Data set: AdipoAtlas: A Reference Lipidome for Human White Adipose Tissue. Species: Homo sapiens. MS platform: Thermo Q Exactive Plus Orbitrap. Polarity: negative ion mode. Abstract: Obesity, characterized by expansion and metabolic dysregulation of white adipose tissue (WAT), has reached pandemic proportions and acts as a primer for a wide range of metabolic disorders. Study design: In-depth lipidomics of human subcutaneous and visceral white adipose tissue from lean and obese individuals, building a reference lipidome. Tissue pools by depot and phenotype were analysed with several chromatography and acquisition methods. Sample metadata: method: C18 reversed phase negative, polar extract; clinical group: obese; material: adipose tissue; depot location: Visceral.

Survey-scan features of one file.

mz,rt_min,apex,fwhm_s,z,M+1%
146.938,0.50,3.4e7,4,1,3
146.938,0.51,5.9e7,2,1,2
190.928,0.51,5.0e7,3,1,4
336.859,0.51,4.1e7,3,1,4
308.864,0.51,1.3e7,3,1,3
482.789,0.51,5.5e6,2,1,11
334.863,0.51,5.3e6,3,1,4
307.856,0.51,4.2e6,3,-,-
144.943,0.51,3.5e6,3,1,2
188.933,0.51,3.2e6,2,-,-
335.862,0.51,2.9e6,3,-,-
408.788,0.51,2.8e6,2,1,6
262.858,0.51,2.7e6,3,1,4
326.830,0.51,2.1e6,5,1,6
306.868,0.51,1.7e6,2,1,3
145.942,0.51,1.6e6,3,1,4
231.931,0.51,1.4e6,3,1,4
189.931,0.51,1.4e6,3,1,13
100.953,0.51,1.4e6,3,-,-
396.788,0.51,1.3e6,2,-,-
235.926,0.52,4.7e6,5,1,5
207.931,0.52,4.1e6,3,1,4
554.718,0.52,3.1e6,3,1,15
249.978,0.52,1.4e6,6,1,6
206.973,0.53,3.6e6,12,1,4
184.007,0.53,2.7e6,9,1,8
178.978,0.55,5.8e6,16,1,4
132.868,0.60,2.0e6,6,-,-
178.978,0.78,3.6e6,7,-,-
206.973,0.78,1.7e6,7,-,-
212.075,0.79,1.5e6,16,-,-
184.007,0.85,1.4e6,14,-,-
134.865,0.89,2.4e6,8,-,-
132.868,0.90,3.2e6,2,-,-
112.985,0.91,1.8e7,2,-,-
132.868,0.91,3.4e6,12,-,-
248.960,0.92,5.8e6,3,-,-
102.957,0.93,3.6e6,2,-,-
109.006,0.97,1.5e6,3,-,-
296.890,0.97,1.5e6,4,-,-
112.985,0.98,6.4e7,3,1,0
248.960,0.98,2.4e7,6,1,4
316.948,0.98,1.9e7,6,1,6
384.935,0.98,1.1e7,6,1,6
180.973,0.98,9.2e6,6,1,3
452.923,0.98,8.7e6,5,1,8
102.957,0.98,7.4e6,5,1,1
306.919,0.98,6.8e6,5,1,4
520.910,0.98,6.3e6,5,1,9
238.932,0.98,5.8e6,5,1,3
588.898,0.98,4.0e6,5,1,9
374.906,0.98,4.0e6,5,1,6
442.894,0.98,3.7e6,5,1,8
510.881,0.98,3.1e6,5,1,6
129.976,0.98,2.9e6,6,-,-
578.869,0.98,2.1e6,4,1,12
656.885,0.98,1.6e6,6,1,11
113.989,0.98,1.5e6,7,-,-
156.963,0.98,1.3e6,5,-,-
170.944,0.98,1.3e6,5,-,-
112.985,0.99,5.9e7,8,1,0
135.031,0.99,2.5e6,11,1,6
109.006,0.99,1.4e6,6,-,-
229.941,1.00,1.3e6,9,1,9
157.012,1.06,1.7e6,8,-,-
212.075,1.10,1.8e6,5,-,-
121.029,1.17,1.4e6,13,-,-
145.087,1.30,2.0e6,6,1,7
178.978,1.31,2.6e6,8,-,-
242.176,1.34,3.7e6,9,1,13
165.979,1.36,1.3e6,11,-,-
203.065,1.40,5.3e6,8,1,12
116.928,1.40,1.4e6,16,-,-
190.928,1.41,1.3e6,155,-,-
178.978,1.49,3.0e6,13,-,-
174.956,1.55,1.8e6,27,-,-
116.928,1.56,1.5e6,8,-,-
221.082,1.57,1.3e6,13,-,-
206.973,1.62,1.6e6,50,-,-
178.978,1.62,3.3e6,6,1,3
116.928,1.77,1.5e6,9,-,-
116.928,1.85,1.4e6,6,-,-
174.956,1.96,2.0e6,25,-,-
116.928,1.96,1.3e6,32,-,-
178.978,1.97,2.5e6,7,-,-
293.176,2.17,1.9e7,12,1,18
361.163,2.17,1.3e6,12,1,19
212.075,2.21,1.6e6,20,-,-
132.868,2.30,1.3e6,65,-,-
239.129,2.33,1.6e6,13,-,-
178.978,2.36,2.6e6,30,-,-
206.973,2.36,1.3e6,21,-,-
206.973,2.42,1.2e6,2,-,-
206.973,2.47,1.3e6,12,-,-
132.868,2.58,1.3e6,7,-,-
178.978,2.64,2.1e6,4,-,-
132.868,2.79,1.4e6,9,-,-
132.868,2.84,1.3e6,3,-,-
178.978,2.89,2.2e6,6,-,-
265.148,2.89,7.0e6,13,1,12
212.075,3.00,1.5e6,50,-,-
132.868,3.00,1.3e6,4,-,-
112.986,3.04,1.2e6,9,-,-
132.868,3.05,1.4e6,7,-,-
132.868,3.15,1.3e6,11,-,-
112.986,3.20,1.3e6,6,-,-
174.956,3.29,2.4e6,76,-,-
178.978,3.29,1.7e6,5,-,-
112.986,3.39,1.3e6,3,-,-
174.956,3.40,2.4e6,10,-,-
212.075,3.46,1.4e6,10,-,-
178.978,3.53,1.7e6,4,-,-
233.155,3.54,1.3e6,16,1,17
212.075,3.57,1.4e6,2,-,-
112.986,3.59,1.3e6,3,-,-
311.169,3.61,2.1e6,16,1,19
178.978,3.61,1.8e6,23,-,-
132.868,3.61,1.4e6,23,-,-
112.986,3.67,1.4e6,9,-,-
309.174,3.72,1.5e6,12,-,-
132.868,3.72,1.4e6,6,-,-
212.075,3.74,1.5e6,20,-,-
112.986,3.81,1.5e6,5,-,-
132.868,3.85,1.3e6,9,-,-
112.986,3.88,1.5e6,3,-,-
178.978,3.94,1.6e6,3,-,-
174.956,3.97,2.6e6,31,-,-
212.075,3.99,1.4e6,6,-,-
132.868,4.04,1.3e6,9,-,-
178.978,4.05,1.6e6,3,-,-
178.978,4.15,1.5e6,10,-,-
212.075,4.16,1.5e6,15,-,-
132.868,4.17,1.2e6,5,-,-
174.956,4.24,2.6e6,15,-,-
212.075,4.34,1.5e6,18,-,-
132.868,4.40,1.3e6,7,-,-
325.184,4.43,2.4e6,16,-,-
112.986,4.44,1.7e6,36,-,-
178.978,4.47,1.5e6,27,-,-
132.868,4.49,1.4e6,5,-,-
250.145,4.51,1.2e6,10,1,14
112.986,4.60,1.6e6,6,-,-
132.868,4.60,1.3e6,4,-,-
293.179,4.61,1.7e6,11,1,15
132.868,4.62,1.3e6,5,-,-
112.986,4.65,1.7e6,3,-,-
212.075,4.68,1.4e6,8,-,-
178.978,4.78,1.3e6,24,-,-
132.868,4.79,1.3e6,6,-,-
112.986,4.83,1.8e6,10,-,-
112.986,4.90,1.9e6,15,-,-
174.956,4.94,2.8e6,53,-,-
132.868,5.00,1.4e6,4,-,-
212.075,5.01,1.6e6,11,-,-
212.075,5.16,1.4e6,2,-,-
132.868,5.17,1.4e6,11,-,-
112.986,5.18,1.8e6,3,-,-
212.075,5.19,1.4e6,4,-,-
132.868,5.24,1.4e6,4,-,-
174.956,5.26,2.7e6,9,-,-
339.200,5.32,1.5e6,16,1,20
132.868,5.32,1.3e6,5,-,-
132.868,5.37,1.4e6,4,-,-
112.985,5.39,1.9e6,2,-,-
112.986,5.41,1.9e6,2,-,-
112.986,5.46,1.9e6,5,-,-
132.868,5.54,1.4e6,10,-,-
212.075,5.55,1.5e6,13,-,-
174.956,5.58,2.8e6,21,-,-
212.075,5.58,1.5e6,4,-,-
112.986,5.59,1.8e6,2,-,-
132.868,5.61,1.5e6,6,-,-
112.986,5.64,2.0e6,4,-,-
212.075,5.66,1.4e6,2,-,-
212.075,5.71,1.4e6,7,-,-
132.868,5.77,1.5e6,16,-,-
112.986,5.79,2.0e6,5,-,-
212.075,5.82,1.5e6,4,-,-
112.986,5.86,2.0e6,4,-,-
212.075,5.89,1.4e6,3,-,-
112.985,5.91,1.9e6,4,-,-
112.986,5.96,2.0e6,6,-,-
212.075,5.96,1.5e6,6,-,-
132.868,5.96,1.4e6,3,-,-
212.075,6.03,1.5e6,7,-,-
174.956,6.06,2.9e6,7,-,-
132.868,6.06,1.4e6,4,-,-
112.986,6.12,2.0e6,3,-,-
212.075,6.15,1.5e6,3,-,-
132.868,6.15,1.6e6,20,-,-
212.075,6.26,1.6e6,9,-,-
540.331,6.32,3.9e6,13,1,27
212.075,6.35,1.6e6,5,-,-
212.075,6.41,1.5e6,6,-,-
132.868,6.47,1.5e6,9,-,-
212.075,6.57,1.5e6,6,-,-
574.394,6.60,1.4e6,13,-,-
573.390,6.62,4.7e6,13,-,-
566.346,6.62,1.3e6,13,1,29
174.956,6.66,2.8e6,30,-,-
112.986,6.68,1.8e6,4,-,-
212.075,6.68,1.5e6,14,-,-
174.956,6.73,2.8e6,2,-,-
112.986,6.81,2.2e6,13,-,-
132.868,6.85,1.6e6,16,-,-
212.075,6.85,1.5e6,5,-,-
174.956,6.86,2.9e6,8,-,-
174.956,6.92,2.9e6,4,-,-
212.075,6.93,1.4e6,2,-,-
174.956,7.00,2.9e6,7,-,-
112.986,7.00,2.2e6,10,-,-
132.868,7.00,1.7e6,11,-,-
212.075,7.03,1.5e6,5,-,-
112.986,7.11,2.3e6,6,-,-
112.986,7.13,2.1e6,3,-,-
174.956,7.19,3.0e6,10,-,-
112.986,7.19,2.3e6,6,-,-
212.075,7.19,1.5e6,5,-,-
212.075,7.29,1.5e6,8,-,-
174.956,7.35,2.9e6,13,-,-
112.986,7.35,2.3e6,2,-,-
132.868,7.38,1.6e6,3,-,-
112.986,7.40,2.3e6,11,-,-
212.075,7.43,1.5e6,3,-,-
112.986,7.44,2.4e6,7,-,-
132.868,7.45,1.8e6,5,-,-
212.075,7.46,1.6e6,6,-,-
132.868,7.52,1.7e6,5,-,-
212.075,7.56,1.6e6,4,-,-
174.956,7.56,2.9e6,10,-,-
132.868,7.60,1.8e6,6,-,-
112.986,7.62,2.4e6,7,-,-
212.075,7.65,1.4e6,5,-,-
174.956,7.74,3.0e6,10,-,-
132.868,7.75,1.8e6,9,-,-
212.075,7.76,1.5e6,11,-,-
112.986,7.82,2.4e6,6,-,-
174.956,7.83,2.9e6,6,-,-
327.233,7.88,1.6e6,10,1,23
132.868,7.88,1.7e6,7,-,-
112.986,7.91,2.4e6,4,-,-
174.956,7.92,3.0e6,12,-,-
132.868,7.92,1.7e6,3,-,-
132.868,7.98,1.8e6,6,-,-
212.075,8.04,1.6e6,7,-,-
112.986,8.09,2.4e6,3,-,-
112.986,8.12,2.5e6,11,-,-
132.868,8.16,1.8e6,7,-,-
212.075,8.16,1.5e6,7,-,-
174.956,8.18,3.0e6,5,-,-
132.868,8.20,1.8e6,5,-,-
303.233,8.26,6.2e6,8,1,21
212.075,8.26,1.7e6,10,-,-
132.868,8.37,1.9e6,6,-,-
112.986,8.41,2.5e6,3,-,-
212.075,8.43,1.5e6,5,-,-
174.956,8.45,3.0e6,15,-,-
112.986,8.45,2.6e6,3,-,-
112.986,8.48,2.4e6,11,-,-
212.075,8.51,1.5e6,2,-,-
568.362,8.58,1.6e6,13,1,28
158.975,8.59,1.3e6,8,-,-
174.956,8.60,2.8e6,5,-,-
132.868,8.60,1.9e6,10,-,-
212.075,8.62,1.7e6,7,-,-
279.233,8.62,1.5e6,10,1,18
112.985,8.66,2.4e6,3,-,-
212.075,8.67,1.5e6,3,-,-
174.956,8.71,3.0e6,6,-,-
112.986,8.71,2.5e6,3,-,-
212.075,8.72,1.6e6,11,-,-
132.868,8.76,1.9e6,8,-,-
174.956,8.78,2.9e6,9,-,-
132.868,8.88,2.0e6,8,-,-
174.956,8.90,3.0e6,9,-,-
112.986,8.90,2.4e6,4,-,-
212.075,8.95,1.5e6,5,-,-
112.986,9.06,2.7e6,11,-,-
174.956,9.07,3.0e6,5,-,-
132.868,9.07,1.8e6,4,-,-
112.986,9.09,2.6e6,4,-,-
174.956,9.13,3.0e6,4,-,-
212.075,9.15,1.5e6,9,-,-
132.868,9.16,1.9e6,3,-,-
174.956,9.20,3.1e6,6,-,-
212.075,9.22,1.6e6,8,-,-
441.203,9.28,3.6e6,9,1,27
112.986,9.28,2.7e6,12,-,-
174.956,9.29,3.1e6,19,-,-
426.359,9.33,8.8e6,10,1,27
416.330,9.33,2.7e6,9,1,26
112.986,9.35,2.7e6,5,-,-
132.868,9.35,2.3e6,13,-,-
212.075,9.35,1.6e6,4,-,-
112.986,9.40,2.8e6,6,-,-
212.075,9.41,1.4e6,4,-,-
112.986,9.49,2.5e6,4,-,-
242.943,9.65,1.2e6,37,-,-
174.956,9.68,3.0e6,7,-,-
212.075,9.71,1.6e6,17,-,-
112.986,9.72,2.7e6,3,-,-
174.956,9.73,2.9e6,4,-,-
132.868,9.79,2.1e6,13,-,-
174.956,9.80,2.9e6,5,-,-
112.986,9.82,2.4e6,4,-,-
174.956,9.88,2.9e6,4,-,-
174.956,9.92,3.0e6,4,-,-
132.868,10.04,2.0e6,9,-,-
212.075,10.05,1.6e6,6,-,-
174.956,10.08,3.3e6,7,-,-
112.985,10.08,3.1e6,9,-,-
212.075,10.15,1.7e6,4,-,-
488.395,10.17,4.0e7,10,1,30
478.367,10.17,1.1e7,11,1,27
442.390,10.17,2.9e6,10,1,28
505.386,10.17,2.9e6,11,1,30
212.075,10.18,1.6e6,3,-,-
281.248,10.19,5.0e6,5,1,22
174.956,10.23,3.2e6,10,-,-
112.985,10.23,3.1e6,4,-,-
158.975,10.23,1.7e6,20,-,-
132.868,10.24,2.3e6,13,-,-
134.865,10.24,1.3e6,8,-,-
281.248,10.24,5.6e6,6,-,-
212.075,10.24,2.0e6,6,-,-
112.985,10.28,2.8e6,2,-,-
212.075,10.38,1.6e6,5,-,-
174.956,10.42,3.1e6,8,-,-
112.986,10.42,2.9e6,3,-,-
112.985,10.43,2.9e6,6,-,-
112.986,10.49,3.0e6,3,-,-
112.986,10.51,2.7e6,2,-,-
132.868,10.51,2.2e6,6,-,-
174.956,10.55,3.1e6,13,-,-
112.986,10.55,2.9e6,7,-,-
212.075,10.56,1.6e6,5,-,-
132.868,10.59,2.1e6,5,-,-
132.868,10.64,2.3e6,4,-,-
212.075,10.65,1.5e6,4,-,-
212.075,10.69,1.6e6,3,-,-
134.865,10.69,1.4e6,55,-,-
132.868,10.75,2.3e6,16,-,-
212.075,10.78,1.5e6,6,-,-
174.956,10.84,3.0e6,8,-,-
112.986,10.85,2.9e6,3,-,-
212.075,10.85,1.4e6,5,-,-
248.960,10.85,1.2e6,39,-,-
242.943,10.94,1.3e6,7,-,-
132.868,10.94,2.2e6,4,-,-
112.986,10.95,3.0e6,3,-,-
112.986,10.97,3.0e6,4,-,-
174.956,11.00,3.0e6,7,-,-
212.075,11.04,1.6e6,5,-,-
112.986,11.07,3.0e6,5,-,-
132.868,11.08,2.2e6,26,-,-
112.986,11.09,3.0e6,2,-,-
112.986,11.12,3.0e6,8,-,-
242.943,11.13,1.2e6,12,-,-
112.986,11.25,3.0e6,2,-,-
174.956,11.32,3.0e6,18,-,-
242.943,11.32,1.3e6,9,-,-
112.986,11.34,3.1e6,2,-,-
248.960,11.35,1.4e6,28,-,-
112.986,11.38,3.1e6,3,-,-
212.075,11.43,1.6e6,6,-,-
242.943,11.45,1.2e6,7,-,-
174.956,11.48,3.0e6,10,-,-
132.868,11.56,2.2e6,8,-,-
212.075,11.58,1.6e6,9,-,-
132.868,11.61,2.2e6,5,-,-
112.986,11.62,3.2e6,8,-,-
248.960,11.62,1.5e6,10,-,-
242.943,11.62,1.3e6,66,-,-
112.986,11.71,3.1e6,3,-,-
248.960,11.71,1.4e6,52,-,-
132.868,11.79,2.3e6,12,-,-
174.956,11.84,3.1e6,22,-,-
112.986,11.84,3.1e6,5,-,-
472.401,11.85,2.2e7,10,1,30
462.372,11.85,4.4e6,10,1,28
134.865,11.86,1.3e6,3,-,-
174.956,11.93,3.2e6,19,-,-
112.986,11.93,3.2e6,3,-,-
132.868,11.95,2.4e6,5,-,-
212.075,11.96,1.6e6,8,-,-
112.986,12.02,2.9e6,3,-,-
132.868,12.03,2.4e6,7,-,-
112.986,12.05,3.2e6,5,-,-
112.986,12.07,3.0e6,3,-,-
212.075,12.09,1.6e6,4,-,-
132.868,12.11,2.5e6,5,-,-
112.986,12.12,3.1e6,4,-,-
212.075,12.23,1.7e6,6,-,-
112.985,12.24,3.0e6,2,-,-
158.975,12.24,1.4e6,5,-,-
212.075,12.28,1.6e6,3,-,-
132.868,12.32,2.8e6,16,-,-
158.976,12.33,1.4e6,9,-,-
134.865,12.35,2.4e6,19,-,-
132.868,12.35,2.5e6,4,-,-
